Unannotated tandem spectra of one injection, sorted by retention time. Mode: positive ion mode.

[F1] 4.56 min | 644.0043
mz,intensity
644.003,999
641.523,136
389.132,87
351.993,78
359.024,78
393.969,78
170.003,75
618.045,75
579.053,73
641.017,73
610.466,71
615.963,71
263.076,66
288.919,66

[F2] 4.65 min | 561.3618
mz,intensity
561.365,999
312.986,134
315.125,116
541.402,116
479.017,99
493.021,99
144.076,96
541.013,96
496.841,93
233.175,90
549.003,87
195.927,84
335.833,84
388.236,84

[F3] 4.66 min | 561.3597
mz,intensity
561.365,999
384.003,80
417.991,77
540.434,67
247.131,62
368.060,57
374.932,53
129.065,50
140.071,50
80.949,48
123.003,48
190.924,47
483.289,47
491.023,47

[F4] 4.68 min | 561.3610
mz,intensity
561.361,999
541.418,62
310.951,58
519.585,54
408.043,53
232.937,51
532.414,50
352.831,48
520.487,45
349.038,44
475.414,42
477.848,42
541.019,42
559.342,40

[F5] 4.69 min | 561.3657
mz,intensity
561.360,999
261.933,65
140.991,56
285.034,53
479.438,46
530.001,44
219.015,42
481.000,42
516.497,42
286.974,41
432.992,41
188.915,39
502.901,39
215.145,37

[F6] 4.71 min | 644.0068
mz,intensity
644.015,999
602.023,119
551.022,79
640.256,70
640.992,68
620.032,66
397.299,64
485.130,62
584.014,60
304.065,55
330.892,55
117.960,51
165.052,51
379.098,51

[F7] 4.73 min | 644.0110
mz,intensity
644.012,999
602.020,118
625.123,105
511.035,99
409.051,97
281.943,86
492.061,83
142.062,78
623.023,75
486.205,70
555.050,70
620.979,70
585.121,67
629.160,67

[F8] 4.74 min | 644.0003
mz,intensity
603.521,999
604.958,871
641.013,871
622.478,786
369.866,723
595.008,723
163.012,680
185.024,680
322.911,659
640.013,638
578.360,616
259.000,595
614.009,595
520.851,574

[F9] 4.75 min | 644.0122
mz,intensity
644.013,999
602.024,113
383.076,104
197.937,87
547.485,82
302.959,75
559.022,73
595.030,71
255.992,66
303.890,64
317.066,61
537.958,61
259.083,59
355.063,59

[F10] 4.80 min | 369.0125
mz,intensity
358.013,999
156.991,534
326.996,506
273.909,465
360.667,465
261.101,438
328.998,424
246.949,410
350.201,410
171.015,397
367.263,397
261.992,383
358.412,383
245.937,370

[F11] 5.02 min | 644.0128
mz,intensity
644.013,999
602.016,182
557.056,101
291.190,98
358.797,98
304.047,94
426.125,91
601.556,91
283.073,78
333.197,75
298.093,72
532.727,72
586.194,72
309.054,68

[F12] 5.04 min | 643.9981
mz,intensity
641.653,999
358.105,922
515.276,896
602.010,896
252.017,845
614.388,820
414.073,743
640.711,743
641.424,743
380.410,717
532.896,717
208.998,691
436.033,691
489.026,691

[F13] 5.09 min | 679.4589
mz,intensity
679.462,999
184.077,64
677.433,58
451.524,55
562.460,49
571.318,49
345.131,47
621.434,46
365.262,43
476.253,43
339.044,41
660.041,41
622.022,38
313.131,36

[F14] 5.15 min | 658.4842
mz,intensity
117.091,999
233.176,558
175.132,508
115.078,167
349.261,141
86.938,104
234.180,93
291.219,91
407.304,91
564.520,78
599.901,78
367.272,74
590.052,72
157.124,67

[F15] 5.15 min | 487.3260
mz,intensity
487.326,999
432.464,122
376.014,106
422.855,106
434.098,102
299.269,99
445.286,96
436.439,93
129.102,90
252.917,90
257.179,90
397.134,90
423.975,90
466.531,90

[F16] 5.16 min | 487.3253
mz,intensity
487.326,999
409.011,48
304.906,38
345.050,37
445.395,37
238.160,35
468.810,34
261.970,33
442.196,28
228.001,27
442.526,27
135.118,26
299.249,26
432.011,26

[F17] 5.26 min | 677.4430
mz,intensity
677.450,999
219.115,108
340.389,91
441.040,84
194.991,82
332.213,79
184.071,77
388.892,77
258.003,70
237.997,67
675.003,67
392.001,65
486.004,65
222.995,62

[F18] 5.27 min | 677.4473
mz,intensity
677.446,999
392.483,56
613.004,56
538.512,50
233.055,49
539.221,49
152.893,47
162.916,47
314.975,43
331.109,43
383.218,43
474.033,43
591.016,43
611.561,43

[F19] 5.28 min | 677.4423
mz,intensity
677.440,999
675.549,73
675.073,68
216.938,66
198.941,64
380.863,64
633.175,64
232.920,62
595.281,62
419.491,61
586.016,61
434.480,59
233.186,55
551.031,55

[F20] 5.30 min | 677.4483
mz,intensity
677.448,999
538.524,118
162.960,78
348.986,61
536.549,55
254.037,53
636.977,45
537.505,43
620.988,43
260.914,42
267.165,42
312.293,40
352.896,40
657.978,40

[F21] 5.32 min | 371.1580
mz,intensity
268.265,999
269.272,295
247.933,223
227.935,181
345.294,176
231.057,171
338.894,171
371.160,171
109.070,166
158.992,160
269.207,160
360.025,160
235.056,150
259.967,150

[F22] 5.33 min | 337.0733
mz,intensity
335.221,999
137.021,686
276.991,686
313.317,686
282.014,548
334.858,548
296.947,529
203.109,509
229.096,509
81.035,490
327.725,470
269.990,451
284.261,411
314.022,411

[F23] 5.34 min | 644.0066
mz,intensity
644.008,999
371.897,113
640.991,94
439.475,82
421.195,79
565.588,79
210.994,77
468.490,77
593.985,74
116.996,72
423.249,72
274.905,70
445.339,67
597.133,67

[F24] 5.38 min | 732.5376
mz,intensity
175.136,999
732.541,590
117.087,571
136.920,295
655.938,295
234.187,276
254.951,276
342.962,276
730.437,276
115.077,266
359.048,266
392.482,266
440.988,257
505.355,247

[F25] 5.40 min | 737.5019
mz,intensity
737.503,999
184.074,12
734.573,9
113.131,8
676.970,8
483.077,7
391.447,7
688.939,7
452.874,6
735.467,6
735.600,6
275.056,6
346.045,6
381.239,6

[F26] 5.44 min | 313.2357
mz,intensity
313.234,999
149.060,320
105.034,56
216.096,56
81.069,36
187.072,36
225.227,36
279.142,36
311.261,36
93.067,34
168.058,33
267.823,33
163.103,31
183.134,31

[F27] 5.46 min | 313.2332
mz,intensity
313.234,999
149.058,198
288.108,66
202.120,60
164.156,54
252.124,51
270.916,51
81.068,49
229.031,49
254.945,49
311.253,47
210.085,45
200.108,43
209.014,43

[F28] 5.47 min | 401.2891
mz,intensity
401.287,999
358.034,151
367.005,145
325.941,135
382.034,135
75.959,131
393.688,131
205.924,124
192.778,114
310.865,101
335.989,98
367.059,98
357.006,94
181.162,91

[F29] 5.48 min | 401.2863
mz,intensity
401.286,999
369.003,97
348.981,91
399.300,91
144.082,89
322.180,89
346.998,89
286.942,86
337.010,86
381.158,86
381.334,78
190.902,75
216.118,75
359.980,75

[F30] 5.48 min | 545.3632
mz,intensity
545.365,999
458.994,83
230.020,81
195.024,79
497.226,76
236.091,74
445.151,70
503.247,65
543.360,65
232.979,63
171.000,60
403.429,60
406.160,58
349.027,56

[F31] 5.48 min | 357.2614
mz,intensity
357.260,999
341.252,110
261.019,107
295.086,83
117.996,78
295.960,78
97.100,64
323.255,64
355.092,64
355.260,64
332.320,62
87.042,54
165.085,54
335.901,54

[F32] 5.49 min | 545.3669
mz,intensity
545.366,999
531.323,70
267.159,63
511.019,52
370.283,49
526.010,48
492.479,46
514.014,46
244.067,45
483.061,45
201.011,43
483.033,43
400.691,42
371.239,40

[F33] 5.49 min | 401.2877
mz,intensity
401.291,999
252.305,117
399.305,117
360.023,114
367.003,97
380.029,82
366.384,76
386.100,76
375.967,73
149.095,70
373.298,70
196.996,67
264.009,67
311.958,67

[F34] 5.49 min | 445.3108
mz,intensity
445.309,999
419.183,147
399.225,144
437.199,144
423.003,124
433.467,124
420.033,104
374.023,98
411.188,98
226.995,95
233.873,91
376.225,91
393.744,91
223.003,88

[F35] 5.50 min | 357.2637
mz,intensity
357.262,999
121.027,44
235.094,44
341.178,44
195.098,37
255.138,37
341.259,37
327.122,35
160.008,34
185.039,34
211.097,34
128.950,32
247.914,32
303.688,32

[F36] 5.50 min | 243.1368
mz,intensity
243.135,999
172.959,84
125.128,76
141.004,74
177.009,64
241.001,61
209.118,59
109.099,51
202.028,48

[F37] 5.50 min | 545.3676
mz,intensity
545.366,999
503.322,103
197.104,96
382.834,59
95.049,57
484.566,57
480.450,52
298.031,50
155.998,46
228.893,46
280.979,46
370.739,45
465.141,45
502.031,45

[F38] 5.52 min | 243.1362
mz,intensity
243.136,999
220.015,34
241.030,32
172.086,31
191.179,31
225.180,27
226.221,23
228.203,23
113.056,22
197.190,19

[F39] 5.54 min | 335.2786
mz,intensity
335.279,999
195.130,978
291.036,782
178.096,608
313.023,608
149.082,565
228.902,521
97.099,500
290.125,500
333.195,500
272.887,478
89.058,456
231.051,456
237.098,456

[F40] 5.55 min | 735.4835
mz,intensity
735.488,999
498.097,84
268.807,82
663.960,82
381.241,79
473.015,75
697.043,73
211.094,68
312.324,68
97.990,66
275.025,59
543.027,59
185.079,57
550.826,57

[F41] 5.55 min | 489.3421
mz,intensity
489.341,999
419.213,98
467.033,75
469.711,64
291.024,58
205.008,51
422.469,51
468.676,51
442.187,48
487.178,45
248.923,43
258.994,43
438.184,43
352.083,42

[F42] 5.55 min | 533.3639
mz,intensity
533.369,999
361.021,116
478.872,85
531.502,79
277.009,74
368.024,74
531.398,74
175.024,71
210.957,68
210.996,68
217.078,68
264.923,68
477.096,65
502.850,65

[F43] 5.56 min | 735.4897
mz,intensity
735.487,999
184.075,95
99.990,93
712.031,88
114.054,75
399.098,66
524.317,63
733.507,63
640.537,61
594.439,59
299.060,54
388.996,54
400.226,54
270.161,52

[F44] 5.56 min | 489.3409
mz,intensity
489.338,999
437.194,173
254.226,118
487.318,94
468.254,89
476.089,87
301.024,73
477.978,73
270.967,68
422.833,68
442.967,66
448.111,66
459.500,66
109.102,60

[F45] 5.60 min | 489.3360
mz,intensity
489.342,999
419.176,160
428.032,109
434.464,87
487.356,82
186.077,73
401.164,73
390.808,71
445.506,69
417.255,67
448.995,62
89.062,60
358.920,60
176.936,58

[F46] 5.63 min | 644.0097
mz,intensity
644.012,999
640.538,115
602.034,105
614.862,105
534.664,90
98.981,84
281.039,84
340.907,84
184.996,81
289.026,81
315.079,81
621.997,81
118.992,74
425.349,74

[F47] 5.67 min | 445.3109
mz,intensity
445.312,999
249.981,115
193.012,109
196.009,93
443.288,89
140.975,86
140.991,77
301.144,73
316.955,73
422.038,70
99.986,67
189.947,67
327.182,67
331.928,67

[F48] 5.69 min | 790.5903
mz,intensity
790.582,999
349.258,322
346.940,248
176.132,228
774.517,201
787.122,188
526.003,181
643.309,174
169.029,168
573.596,168
597.109,168
385.078,161
573.972,161
643.989,161

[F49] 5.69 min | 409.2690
mz,intensity
409.265,999
287.982,142
262.987,138
173.055,128
274.180,101
406.762,101
382.009,98
326.148,95
359.045,95
372.847,95
287.116,88
313.200,88
349.833,84
238.114,81

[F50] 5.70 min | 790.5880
mz,intensity
790.598,999
233.166,235
175.133,201
325.091,201
591.359,145
89.059,141
374.017,132
697.002,132
232.993,128
313.282,128
197.987,120
646.955,120
707.238,120
737.051,120

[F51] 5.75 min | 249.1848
mz,intensity
249.187,999
193.122,201
194.127,72
247.239,42
118.978,39
148.064,38
200.951,34
133.990,30
222.148,30
227.942,29
193.097,23

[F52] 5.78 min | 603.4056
mz,intensity
603.410,999
559.015,105
556.994,89
483.729,81
556.016,79
287.000,73
520.670,73
500.145,71
564.020,71
175.133,68
314.137,68
366.167,68
227.118,66
562.932,66

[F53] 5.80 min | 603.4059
mz,intensity
603.410,999
573.526,70
383.059,52
540.985,52
186.046,49
232.094,47
369.253,47
467.150,46
560.043,43
598.043,43
359.207,41
558.000,41
205.008,40
328.259,40

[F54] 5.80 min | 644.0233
mz,intensity
629.302,999
183.029,867
528.948,867
250.053,841
562.128,841
446.473,763
109.028,736
579.046,710
427.079,683
503.822,683
145.099,631
171.018,631
222.014,631
317.063,631

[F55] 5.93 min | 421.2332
mz,intensity
421.231,999
321.146,129
89.060,74
355.203,51
387.973,43
184.069,42
101.096,41
221.055,41
242.179,41
272.994,37
264.963,34
346.915,32
299.158,29
376.285,29

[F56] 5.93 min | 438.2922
mz,intensity
435.773,999
389.093,420
289.013,375
315.793,363
213.002,352
371.217,329
363.067,318
272.089,284
341.310,284
371.247,284
168.036,272
257.150,261
414.150,261
425.146,261

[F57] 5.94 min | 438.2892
mz,intensity
438.288,999
149.025,80
209.019,80
158.994,77
203.112,75
406.258,73
75.043,65
239.091,63
339.134,63
345.241,63
359.256,63
354.935,60
398.265,60
349.237,58

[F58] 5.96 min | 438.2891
mz,intensity
438.289,999
405.103,68
117.092,67
325.115,67
407.029,67
436.783,63
210.901,59
354.231,55
367.005,55
389.987,53
154.989,51
129.020,49
175.135,49
415.104,44

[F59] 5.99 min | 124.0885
mz,intensity
124.088,999
82.071,101

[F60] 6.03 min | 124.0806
mz,intensity
83.063,999
117.958,823
84.044,676
84.058,529

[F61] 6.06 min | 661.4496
mz,intensity
661.451,999
522.517,233
619.410,141
163.002,103
267.122,100
540.482,100
305.077,97
203.089,85
523.524,82
654.448,80
87.046,77
264.274,77
150.058,74
210.072,74

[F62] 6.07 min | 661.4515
mz,intensity
661.451,999
522.527,70
139.128,49
152.046,46
499.473,41
594.993,40
271.081,37
242.036,36
619.412,34
622.361,33
168.026,32
566.024,32
579.023,32
525.478,30

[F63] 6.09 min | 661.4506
mz,intensity
661.451,999
619.408,109
497.002,81
559.052,79
576.981,79
458.099,70
228.092,56
411.103,56
524.507,56
650.040,56
640.953,53
328.910,51
381.926,49
591.528,49

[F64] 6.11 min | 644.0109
mz,intensity
644.012,999
317.062,130
243.029,128
140.072,105
557.102,100
151.078,97
247.117,92
357.301,82
509.024,74
246.016,72
430.952,72
543.599,72
178.019,69
97.075,66

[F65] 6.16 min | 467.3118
mz,intensity
467.309,999
232.033,78
134.013,65
233.868,61
294.990,61
135.096,57
197.010,51
118.096,49
192.061,49
456.321,49
230.112,47
349.001,47
198.092,46
246.913,46

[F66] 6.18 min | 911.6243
mz,intensity
911.630,999
907.675,38
908.680,28
432.989,23
259.107,20
524.550,18
863.026,18
495.287,17
109.104,17
571.203,17
888.587,16
377.979,15
518.980,15
610.926,15

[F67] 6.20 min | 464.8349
mz,intensity
463.273,999
228.938,939
174.090,659
439.180,639
253.141,619
123.012,599
186.125,599
405.250,599
424.005,579
241.117,559
103.074,519
287.949,500
404.864,500
220.127,480

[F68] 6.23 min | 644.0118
mz,intensity
644.012,999
281.043,169
317.059,125
155.011,108
402.184,95
456.040,88
242.279,85
629.326,85
303.172,78
602.020,78
445.328,75
403.982,71
589.946,71
155.037,68

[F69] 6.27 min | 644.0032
mz,intensity
644.011,999
317.060,150
204.082,74
351.035,74
585.492,74
603.747,69
281.031,65
122.000,63
167.021,60
593.568,60
95.049,58
99.988,58
128.067,58
259.878,58

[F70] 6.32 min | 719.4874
mz,intensity
719.485,999
184.072,130
714.042,99
602.456,88
117.088,69
157.128,62
262.020,62
300.211,62
304.168,62
559.986,62
588.292,59
706.492,59
124.999,57
385.084,54

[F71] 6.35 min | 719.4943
mz,intensity
719.498,999
184.073,295
677.455,95
394.225,77
561.382,72
87.042,70
363.110,70
377.244,70
166.062,60
322.891,60
424.807,60
483.529,60
709.070,60
485.294,57

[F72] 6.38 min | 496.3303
mz,intensity
496.335,999
291.175,90
218.917,74
372.096,74
451.548,74
120.992,72
134.026,72
313.282,72
354.311,69
327.278,67
369.210,67
80.950,65
370.007,65
158.911,62

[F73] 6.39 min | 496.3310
mz,intensity
496.330,999
313.273,70
353.302,61
117.093,49
474.793,45
493.317,44
374.088,39
311.257,38
485.351,38
170.094,37
106.049,36
205.088,36
223.128,35
306.184,35

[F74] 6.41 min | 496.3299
mz,intensity
496.332,999
313.277,171
117.088,69
81.030,62
215.146,47
77.063,35
175.135,35
166.093,33
199.131,33
430.148,33
241.221,30
195.117,29
157.101,26
233.173,26

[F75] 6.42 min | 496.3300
mz,intensity
496.331,999
421.491,54
233.166,40
336.909,38
353.320,38
151.985,36
493.307,36
113.133,35
352.853,35
211.990,34
81.029,33
245.133,31
248.883,29
227.088,27

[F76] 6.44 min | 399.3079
mz,intensity
399.308,999
378.001,209
366.990,146
368.012,130
184.989,74
397.288,74
362.881,72
177.016,65
358.169,65
295.028,63
101.060,61
187.949,61
159.006,59
233.050,56

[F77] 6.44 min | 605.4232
mz,intensity
605.423,999
498.216,142
603.407,124
85.026,111
320.374,111
420.914,104
209.111,100
210.955,100
513.190,90
278.995,86
167.145,83
189.058,80
82.946,73
235.021,73

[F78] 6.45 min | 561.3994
mz,intensity
561.403,999
221.942,74
289.008,74
435.175,74
300.866,71
554.033,71
372.844,69
110.072,67
325.935,67
250.927,62
263.058,62
541.415,62
489.255,59
517.047,59

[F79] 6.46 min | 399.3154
mz,intensity
358.878,999
389.015,848
309.959,787
327.078,757
291.947,727
128.106,666
135.974,666
145.104,666
243.050,666
254.929,666
346.992,666
397.065,666
173.003,636
247.933,636

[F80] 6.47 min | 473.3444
mz,intensity
473.342,999
188.101,126
146.107,104
175.133,101
386.157,89
449.972,89
99.115,85
431.224,82
431.339,82
233.178,76
363.151,76
321.115,73
334.889,73
449.039,70

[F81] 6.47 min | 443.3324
mz,intensity
443.337,999
403.172,73
163.147,67
406.345,62
86.106,58
152.934,58
142.921,51
329.241,51
376.249,51
172.955,49
331.219,49
203.175,44
326.825,42
168.006,40

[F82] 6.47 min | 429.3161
mz,intensity
429.317,999
80.053,58
154.019,56
367.082,53
226.946,51
234.980,51
181.084,50
408.806,50
366.209,45
196.005,42
277.147,38
286.082,38
388.842,38
235.118,35

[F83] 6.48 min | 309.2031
mz,intensity
309.203,999
266.133,76
242.914,55
291.229,52
117.089,43
301.206,40
282.964,37
269.078,36
121.013,34
222.157,34
258.144,34
149.057,31
245.833,31
163.149,30

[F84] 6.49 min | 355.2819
mz,intensity
355.281,999
331.298,203
353.262,135
313.293,124
332.316,110
281.158,70
107.040,60
184.070,58
139.082,56
171.119,56
81.071,50
76.992,48
110.068,48
114.954,46

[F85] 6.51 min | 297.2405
mz,intensity
297.238,999
78.012,59
139.074,59
257.166,59
263.250,59
295.268,59
257.083,57
81.069,55
239.200,55
295.301,53
251.239,51
295.086,51
256.156,49
83.084,44

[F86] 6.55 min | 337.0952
mz,intensity
151.051,999
137.138,940
279.132,822
325.007,793
243.107,646
244.949,646
133.099,617
191.056,617
296.003,617
335.320,617
207.085,588
243.043,558
267.107,558
293.029,529

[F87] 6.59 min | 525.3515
mz,intensity
525.354,999
341.307,347
509.407,239
89.060,141
133.088,141
421.270,136
510.418,116
208.110,92
522.599,85
140.073,77
259.012,77
355.179,77
357.305,77
522.838,77

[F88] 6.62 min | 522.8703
mz,intensity
117.089,999
341.298,752
244.165,523
509.398,485
233.181,333
302.212,333
356.978,304
106.049,276
177.106,276
327.185,276
414.975,276
168.002,266
175.125,257
107.963,247

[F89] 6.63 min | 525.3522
mz,intensity
525.351,999
341.311,109
509.408,73
133.085,52
118.094,46
522.607,41
106.041,40
510.404,36
175.133,35
117.090,33
229.201,30
523.354,29
421.270,28
81.035,27

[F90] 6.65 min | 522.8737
mz,intensity
186.121,999
341.312,807
117.092,679
81.031,602
509.405,577
287.342,435
359.215,435
194.956,423
389.265,423
508.327,371
514.265,371
369.009,346
175.131,333
461.962,320

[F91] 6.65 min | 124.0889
mz,intensity
124.086,999
99.941,56

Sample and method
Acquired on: impact
Run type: blank
Method: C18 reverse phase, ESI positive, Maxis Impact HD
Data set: Malawi Legume Study
MassIVE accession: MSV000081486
